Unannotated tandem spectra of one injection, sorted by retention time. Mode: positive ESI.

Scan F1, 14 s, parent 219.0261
97.0231 6
110.0598 5
130.0799 8
143.0118 6
148.0575 13
153.0364 7
160.0708 10
161.0278 7
161.0672 6
173.0069 7
173.9957 6
175.0462 7
191.0342 8
200.0466 11
200.0912 9
200.1242 7
206.0423 12
219.0273 100

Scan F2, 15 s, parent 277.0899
130.0533 3
130.0811 3
132.1037 5
148.0611 6
149.0816 3
170.0549 3
187.0741 4
189.1222 3
210.0765 3
214.1443 4
229.9971 3
231.1367 3
232.0936 5
234.1137 3
259.0956 4
259.1291 3
275.1603 6
277.0901 100

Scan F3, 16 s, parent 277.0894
132.1022 4
138.9684 4
145.0494 4
148.0526 4
176.0803 4
179.9744 5
190.1029 4
191.0833 3
223.0379 4
229.0293 3
233.0072 4
244.0477 3
251.0174 3
258.1502 4
259.1630 3
260.0948 3
275.1700 4
277.0889 100

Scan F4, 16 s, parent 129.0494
78.9956 28
83.0416 24
83.0791 23
84.0376 19
84.0779 56
88.9705 25
100.0349 23
104.9791 21
106.0723 28
112.0843 71
117.0173 19
119.0144 55
129.0502 100

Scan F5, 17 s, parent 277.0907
140.0385 6
147.0298 8
148.0608 7
155.0312 9
174.9702 9
176.0540 6
188.9726 6
197.0079 4
198.0507 6
203.9063 4
213.1225 4
213.9574 9
254.1372 5
255.1104 6
258.1117 5
258.1379 6
275.1222 7
277.0876 100

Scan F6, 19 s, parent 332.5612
111.0390 9
123.0517 26
136.0578 19
149.0586 100
150.0580 10
157.0956 7
161.0084 8
185.0766 6
188.0620 5
202.0654 5
251.1557 5
266.1182 5
267.8126 5
271.0131 5
285.0022 6
291.1577 5
315.1481 5
316.1253 7

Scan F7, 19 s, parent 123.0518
80.0494 8
95.0421 7
123.0530 100

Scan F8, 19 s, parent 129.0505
84.0400 43
84.0760 8
88.9446 6
105.0636 18
112.0878 6
129.0504 100

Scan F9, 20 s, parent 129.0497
84.0402 47
105.0644 29
113.9997 4
117.0037 3
119.0270 4
129.0491 100

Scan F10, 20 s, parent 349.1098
97.0262 4
136.0524 4
161.0660 4
183.0306 5
184.1070 5
203.1158 5
262.0959 4
266.0753 5
290.9874 5
293.0848 5
296.1066 4
302.1863 4
312.1476 4
332.1352 7
336.0055 5
339.1487 5
347.1048 13
349.1072 100

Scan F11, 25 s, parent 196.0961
81.0294 10
82.0107 9
96.0394 13
101.0556 19
123.9451 7
143.9768 5
152.1001 8
154.9411 10
161.1289 7
170.1144 9
194.1390 8
196.0972 100

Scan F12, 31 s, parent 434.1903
86.0913 8
139.0098 13
149.0555 10
169.0956 6
187.1297 6
198.1615 7
247.0912 6
266.9801 10
281.1049 6
310.0219 8
311.1633 7
366.1404 7
379.3525 7
393.9510 7
401.1181 6
402.9502 11
419.1700 6
434.1862 100

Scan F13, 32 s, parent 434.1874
170.0967 6
174.0795 4
188.0846 5
220.1172 4
235.0488 5
252.0848 5
275.0361 4
289.1700 4
291.1765 4
293.0416 8
308.2096 4
325.2298 4
348.1509 5
374.0139 5
392.1822 6
418.1422 5
431.1779 5
434.1884 100

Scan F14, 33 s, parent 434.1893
131.0484 6
197.0718 5
225.8313 7
252.1850 5
260.1190 6
261.0675 4
272.1368 5
279.0508 5
298.0396 5
325.0705 4
333.1681 4
337.2237 4
347.1643 5
359.0564 4
374.1626 12
378.9852 4
416.1820 4
434.1876 100

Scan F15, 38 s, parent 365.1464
134.0436 44
231.1011 42
235.1266 100
243.1041 81
249.0665 33
265.1492 37
268.9413 52
289.0464 37
289.9294 37
313.0939 40
348.0947 38
349.9047 50

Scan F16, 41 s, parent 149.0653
105.0314 100
116.9655 39
122.9086 45
129.9962 37
132.0031 35
136.9943 51

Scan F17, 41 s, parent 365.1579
152.0884 74
204.9276 53
215.0217 59
240.0173 56
289.0810 76
298.0400 56
304.9216 100
305.1331 56
321.0584 59
328.4012 50
330.0812 47
343.1034 53
343.2102 62
363.1963 65

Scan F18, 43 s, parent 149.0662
84.9484 19
91.0063 31
105.0279 100
116.9734 20
124.9789 23
130.9604 19
131.9992 30
137.0110 35

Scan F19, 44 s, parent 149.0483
102.0438 33
105.0289 100
108.0541 67

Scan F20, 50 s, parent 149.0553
105.0303 13
117.9515 5
126.9957 7
138.9999 9
149.0578 100

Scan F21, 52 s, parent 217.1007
99.0408 7
105.0333 5
108.0684 7
116.0702 5
158.0930 11
166.9996 7
174.9412 5
178.0038 5
178.9939 5
183.0171 8
200.9272 7
203.0891 9
214.0300 8
217.1031 100

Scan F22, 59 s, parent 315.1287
105.0298 14
149.0584 100
150.0617 10
170.0868 4
181.1290 5
300.0585 4
307.1387 4

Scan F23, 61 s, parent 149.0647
80.9860 11
84.9557 18
99.0010 10
104.0229 11
105.0291 100
107.9456 7
116.9669 8
117.0378 11
125.0085 8
126.9980 8
129.9442 6
130.0073 15
130.9658 10
131.9972 9
143.9880 10
144.9757 8
146.0254 6

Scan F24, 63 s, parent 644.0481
283.0906 37
337.1106 50
348.8311 35
419.8270 46
447.3465 52
481.9638 100
486.7357 39
523.1089 37
525.9987 43
527.9902 48
528.7881 39
540.0103 37
544.6538 41
554.7234 37
563.0046 39
581.6101 57
602.0395 67
637.9702 41

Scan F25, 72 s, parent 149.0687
79.0497 49
105.0314 100
122.0160 40
130.0036 53
134.0405 72
144.0376 66

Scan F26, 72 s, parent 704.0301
602.0219 6
622.0353 5
644.0107 100
644.9814 6
645.0208 16
646.0114 4

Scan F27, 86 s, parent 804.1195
181.0835 15
183.0978 100
268.0522 5
451.4878 6
620.9099 5
622.0223 5
642.9396 5
644.0149 19

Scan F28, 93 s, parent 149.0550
80.9876 5
105.0321 24
113.9612 7
126.9941 6
131.9977 5
149.0582 100

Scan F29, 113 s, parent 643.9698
90.9718 76
186.9586 59
239.1220 41
247.9343 35
293.1170 43
326.9190 33
496.4462 47
539.0798 59
539.9742 63
563.0091 65
602.0010 51
628.1818 39
641.0018 100

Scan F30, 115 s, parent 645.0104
152.0537 47
233.0771 44
279.1186 93
287.0682 49
334.9334 60
370.7893 44
372.2500 69
454.7567 58
492.6881 64
528.8106 42
535.7913 44
546.1703 44
551.9506 49
553.1921 47
581.0594 64
624.8235 58
642.2820 47
645.0161 100

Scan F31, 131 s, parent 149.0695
105.0294 84
125.0956 100
130.0026 90

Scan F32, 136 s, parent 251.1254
96.0389 9
134.0449 5
147.0233 5
156.0235 8
173.0279 6
176.0464 5
181.0471 7
191.0320 8
191.0618 8
216.9291 5
217.1422 6
230.0484 6
233.0409 7
235.0624 8
237.9569 6
251.1247 100

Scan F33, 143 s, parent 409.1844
85.0604 7
141.0541 7
157.0567 8
175.0747 7
277.1133 6
285.1194 7
299.0240 7
305.0158 7
326.6530 10
335.1196 10
352.6629 6
353.7096 6
356.0775 7
370.2667 8
372.6533 7
398.1660 8
407.1884 40
409.1818 100

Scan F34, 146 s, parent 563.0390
86.0927 8
231.1444 8
254.0719 10
275.1645 7
281.1370 8
293.0134 100
293.0518 8
295.0169 9
337.1020 10
376.2029 7
425.2722 7
428.1501 7
461.0774 7
472.0795 10
488.0615 9
502.2237 8
526.1752 8
561.2172 8

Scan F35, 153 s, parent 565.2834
79.0501 4
180.0401 5
213.1217 4
337.1075 17
365.1212 4
378.1608 4
387.0148 4
444.3054 4
466.0338 4
473.1111 8
481.7708 4
484.0713 4
529.1452 6
550.2352 5
557.6516 4
563.1401 12
563.2132 13
565.2843 100

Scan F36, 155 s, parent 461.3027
137.0827 3
147.0567 3
151.1065 3
250.9949 4
332.2281 5
360.1748 3
372.0251 3
373.0664 3
373.0894 3
396.1007 4
397.2905 8
412.1499 3
415.2899 17
416.2930 3
435.2307 3
442.2124 3
459.2249 3
461.3014 100

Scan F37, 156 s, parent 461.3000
165.1269 7
180.1047 8
245.0689 7
260.1235 7
278.9716 9
333.2288 11
345.1079 7
351.3799 7
366.0415 10
370.0110 7
370.2499 8
385.2888 7
401.0820 8
403.6817 8
427.1806 8
436.1472 7
443.1825 7
461.2988 100

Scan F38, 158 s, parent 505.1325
109.0503 8
167.0348 8
209.1649 9
278.1225 8
280.1064 9
299.1566 9
308.0698 8
310.6734 8
327.0242 8
346.9807 8
358.0854 9
401.0250 8
402.1419 8
459.2974 9
463.1103 11
466.1388 8
503.2111 10
505.1285 100

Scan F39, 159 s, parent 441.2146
157.1093 7
174.0876 6
179.0911 5
186.9796 5
187.1582 5
194.1117 5
219.1429 5
223.0727 5
225.0905 13
283.0929 9
285.1185 7
301.1594 5
315.0551 6
321.1959 6
322.1742 6
365.0069 6
399.0501 6
441.2175 100

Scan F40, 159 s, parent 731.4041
123.0795 2
273.1821 3
315.0347 2
316.1452 2
423.2253 2
464.1261 2
495.0049 2
504.1130 2
506.1064 3
523.0831 2
617.0656 2
636.0864 3
667.3129 2
696.2252 2
728.2819 2
729.2025 3
729.3490 2
731.4030 100

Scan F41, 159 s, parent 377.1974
149.0593 11
164.1062 6
165.0913 4
177.0507 6
180.1032 5
183.1122 4
198.0231 5
207.0618 6
215.0387 4
232.0946 4
255.1101 5
266.0641 4
273.1290 5
325.1651 5
358.1300 6
360.1604 5
375.1859 8
377.1992 100

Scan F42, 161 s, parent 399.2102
120.0762 2
170.0926 2
236.1231 2
242.1020 2
279.1211 2
297.1009 3
314.0712 2
316.0738 2
319.1134 2
337.1068 4
350.1842 2
382.1439 3
384.1371 3
396.7057 5
397.1419 3
397.2044 6
397.6578 2
399.2118 100

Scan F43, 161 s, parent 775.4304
113.0216 2
117.0621 2
205.1005 2
426.1595 2
467.4174 2
479.5804 2
520.8168 2
548.2684 2
571.8148 2
575.2389 2
614.0746 2
616.2606 2
623.1754 2
637.6453 2
686.2173 2
695.6883 2
702.5687 2
775.4302 100

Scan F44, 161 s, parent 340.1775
132.0036 3
163.0760 4
207.1385 4
212.9890 3
236.9841 3
260.1070 4
281.0896 3
292.0619 3
297.0700 3
303.1290 3
308.1190 3
313.0748 4
322.0987 5
322.1622 4
325.1474 3
338.1067 55
338.1665 5
340.1775 100

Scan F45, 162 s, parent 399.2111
175.0547 5
196.0966 6
225.0898 4
231.2651 5
255.1384 4
257.0763 4
265.0934 5
290.0917 4
336.9888 4
337.1022 6
360.6641 4
363.3200 5
367.0000 8
377.0385 4
379.1800 6
383.1110 4
397.2394 6
399.2108 100

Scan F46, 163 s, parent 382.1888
89.0612 9
107.0833 7
176.0687 7
181.0903 6
187.0919 7
211.0879 6
215.0721 9
220.1010 6
221.1415 7
251.0671 7
292.0113 9
308.9814 7
311.0768 6
318.0924 7
328.9931 7
351.1497 7
363.1101 8
382.1899 100

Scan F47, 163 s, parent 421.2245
124.0536 1
163.0698 6
167.0681 16
168.0844 2
175.0785 2
181.0871 2
373.1725 2
387.1557 3
387.1781 2
387.1998 2
388.2293 2
398.7181 1
405.1979 2
410.2246 2
410.7359 1
415.1886 2
419.1986 2
421.2229 100

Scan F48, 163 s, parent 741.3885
127.0765 7
357.1830 8
383.2632 8
400.0630 7
401.1277 7
439.2002 7
452.9939 7
496.1832 11
537.7253 7
556.5879 7
572.6666 7
574.9111 7
588.7449 7
597.7166 7
627.0833 7
664.4531 7
664.9758 7
741.3939 100

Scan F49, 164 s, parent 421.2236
81.0305 2
167.0700 8
203.0699 2
205.0843 11
217.0864 5
219.1071 3
223.0908 4
235.0915 6
247.0946 3
265.1087 4
337.1108 2
361.1823 3
381.1115 3
384.1528 2
405.1893 2
418.7177 6
419.1562 3
421.2233 100

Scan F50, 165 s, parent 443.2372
89.0575 1
230.1161 1
299.1424 1
305.1004 1
317.1624 2
393.2052 1
399.1713 1
410.2392 1
432.2403 3
432.7433 3
434.2522 1
437.2375 1
440.2328 2
440.7316 8
441.1490 2
441.2177 3
441.7307 1
443.2368 100

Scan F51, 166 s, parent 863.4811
111.0790 6
217.0833 7
236.0989 6
394.2222 8
458.6588 7
576.8970 6
586.6093 8
616.5710 7
663.2382 6
668.0812 7
705.2525 6
782.1673 7
784.0111 6
814.0620 7
820.9659 6
859.3594 8
860.3726 7
863.4830 100

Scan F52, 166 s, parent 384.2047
141.0907 7
177.1168 5
183.1103 7
204.1028 5
211.0532 7
215.0724 7
223.1275 5
235.0912 5
258.1093 5
262.1266 5
310.0740 5
323.1313 7
324.6909 6
337.1677 5
359.0862 6
367.2010 7
382.1913 9
384.2027 100

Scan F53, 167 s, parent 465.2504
89.0556 2
135.1201 2
192.1507 3
221.1243 2
250.1191 3
263.0783 2
308.0994 2
373.1749 2
373.7332 2
405.2003 3
409.1697 3
454.2576 4
454.7817 3
462.2419 4
462.7450 11
463.1663 2
463.2419 5
465.2500 100

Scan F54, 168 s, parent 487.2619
89.0554 2
133.0843 3
177.1139 3
203.1083 2
229.1582 2
261.1104 2
281.0935 3
361.1939 2
385.1737 2
393.2212 2
405.2195 2
444.0049 2
450.6702 2
484.2547 13
484.7562 11
485.2587 4
485.3058 3
487.2624 100

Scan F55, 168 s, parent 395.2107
121.0753 43
133.0848 64
144.0721 52
155.0900 52
183.1056 46
194.0453 49
221.1451 46
234.0747 44
245.0668 48
273.1235 49
281.1277 64
287.1273 54
319.0899 51
334.2996 49
337.1059 100
393.0968 64
393.2004 46
393.2251 75

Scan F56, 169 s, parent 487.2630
89.0544 7
133.0833 5
291.1084 2
305.1911 2
309.0898 2
332.1222 2
336.1364 2
381.0518 2
446.1794 2
467.1502 2
468.0996 2
471.7007 2
476.2649 4
476.7722 4
484.2538 16
484.7575 10
485.2773 5
487.2619 100

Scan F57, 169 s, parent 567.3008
90.0602 4
205.0932 3
289.1363 5
316.1907 4
354.1164 4
372.1829 3
403.0569 4
437.2323 7
495.7504 4
516.5181 3
556.8094 5
557.2153 3
557.3229 5
564.2906 17
564.7858 8
565.2860 16
565.7986 7
567.2984 100

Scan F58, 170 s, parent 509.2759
89.0564 3
133.0828 2
177.1093 2
180.1011 3
253.1035 2
265.1396 5
337.1053 3
393.2092 2
465.1853 2
475.2676 2
498.2834 7
498.7808 4
499.2865 2
506.2668 12
506.7699 10
507.2469 2
507.2819 3
509.2761 100

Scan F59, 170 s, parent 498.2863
89.0554 100
99.0403 21
133.0812 37
145.0859 21
157.1018 20
164.0732 23
166.0890 46
177.1102 23
180.0948 30
221.1336 26
247.1315 31
291.1631 20
481.2628 44
481.8313 30
482.2647 23
487.2930 27
495.2564 21
496.1826 23

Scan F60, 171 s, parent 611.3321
89.0562 4
133.0831 3
166.0864 2
280.1522 2
288.1559 3
331.1733 3
470.2662 5
471.2774 3
487.2627 3
600.3324 4
600.8308 4
601.3416 3
607.0070 2
608.3188 12
608.8162 8
609.3283 21
609.8314 3
611.3270 100

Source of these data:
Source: Homo sapiens
MS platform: maXis
This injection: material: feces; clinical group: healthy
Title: DrugMetabolism
